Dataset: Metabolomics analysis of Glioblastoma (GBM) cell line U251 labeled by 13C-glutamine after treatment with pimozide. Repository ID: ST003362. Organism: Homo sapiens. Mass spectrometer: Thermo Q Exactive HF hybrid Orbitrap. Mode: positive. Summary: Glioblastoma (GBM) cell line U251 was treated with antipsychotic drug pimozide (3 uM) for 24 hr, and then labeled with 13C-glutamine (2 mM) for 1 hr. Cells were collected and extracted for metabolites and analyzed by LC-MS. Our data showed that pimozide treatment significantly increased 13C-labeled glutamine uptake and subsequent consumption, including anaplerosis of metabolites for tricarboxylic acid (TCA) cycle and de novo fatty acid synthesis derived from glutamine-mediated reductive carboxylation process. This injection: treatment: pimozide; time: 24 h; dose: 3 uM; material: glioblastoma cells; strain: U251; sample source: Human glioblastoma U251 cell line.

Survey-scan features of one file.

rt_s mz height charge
102 142.948 3.3e5 -
102 529.984 1.8e5 -
102 362.984 1.6e5 -
102 110.020 1.5e5 -
102 82.537 2.0e5 -
102 158.964 1.6e5 -
103 76.039 2.3e5 -
103 126.066 3.0e5 -
103 96.922 2.7e5 -
103 96.055 1.8e5 -
103 196.057 1.6e5 -
103 164.930 2.0e5 -
103 399.245 1.8e5 -
104 116.095 5.3e5 -
104 113.746 2.3e5 -
104 114.437 1.9e5 -
104 310.113 1.6e5 -
104 96.081 9.9e5 -
104 90.976 8.7e5 -
104 79.054 2.0e5 -
104 82.945 5.2e5 -
104 97.065 4.7e5 -
104 508.003 4.4e5 -
104 141.958 3.0e5 -
104 213.146 2.8e5 -
104 118.065 2.1e5 -
104 115.088 9.1e5 -
104 377.232 1.9e5 -
104 341.002 2.3e5 -
104 172.956 2.1e5 -
104 256.154 1.8e5 -
104 392.287 1.6e5 -
105 247.128 2.4e5 -
105 200.048 2.6e5 -
106 117.102 1.8e5 -
106 441.296 1.7e5 -
106 262.993 1.5e5 -
106 220.032 2.4e5 -
106 242.015 2.5e5 -
106 240.008 1.8e5 -
